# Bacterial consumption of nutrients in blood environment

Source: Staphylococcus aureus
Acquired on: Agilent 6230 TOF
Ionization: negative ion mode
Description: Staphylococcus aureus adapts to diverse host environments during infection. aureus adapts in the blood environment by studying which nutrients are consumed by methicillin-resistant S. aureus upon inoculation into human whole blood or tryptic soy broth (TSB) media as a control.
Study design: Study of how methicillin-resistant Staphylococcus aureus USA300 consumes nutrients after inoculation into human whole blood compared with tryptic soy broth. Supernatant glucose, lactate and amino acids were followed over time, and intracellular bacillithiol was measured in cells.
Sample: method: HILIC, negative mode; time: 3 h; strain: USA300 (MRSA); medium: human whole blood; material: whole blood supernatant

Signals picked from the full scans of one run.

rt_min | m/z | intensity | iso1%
11.50 | 509.972 | 1.4e4 | -
11.50 | 493.999 | 1.2e4 | -
11.50 | 467.087 | 1.1e4 | -
11.50 | 307.019 | 8.3e3 | -
11.50 | 561.987 | 8.2e3 | -
11.50 | 483.064 | 8.1e3 | -
11.50 | 551.049 | 7.7e3 | -
11.50 | 661.921 | 7.6e3 | -
11.50 | 525.946 | 7.4e3 | -
11.50 | 415.982 | 7.4e3 | -
11.50 | 619.036 | 7.3e3 | -
11.50 | 415.079 | 6.9e3 | -
11.50 | 713.934 | 6.9e3 | -
11.50 | 457.960 | 6.8e3 | -
11.50 | 687.023 | 6.8e3 | -
11.50 | 363.969 | 6.7e3 | -
11.50 | 629.972 | 6.1e3 | -
11.51 | 577.960 | 1.2e4 | -
11.51 | 280.009 | 1.1e4 | -
11.51 | 645.944 | 8.5e3 | -
11.51 | 431.958 | 6.6e3 | -
11.53 | 213.945 | 1.4e4 | -
11.53 | 283.010 | 1.1e4 | -
11.53 | 255.960 | 6.6e3 | -
11.55 | 271.957 | 6.5e3 | -
11.56 | 286.026 | 2.3e4 | -
11.56 | 348.900 | 7.9e3 | -
11.56 | 340.066 | 7.4e3 | -
11.58 | 718.305 | 7.8e3 | -
11.60 | 281.023 | 1.1e4 | -
11.60 | 224.996 | 9.2e3 | -
11.61 | 399.103 | 1.6e4 | -
11.61 | 296.038 | 1.2e4 | -
11.61 | 347.994 | 8.8e3 | -
11.61 | 266.076 | 7.7e3 | -
11.63 | 212.019 | 3.6e4 | -
11.63 | 190.038 | 3.5e4 | 14
11.63 | 158.988 | 2.5e4 | -
11.63 | 347.087 | 2.0e4 | -
11.63 | 328.029 | 1.1e4 | -
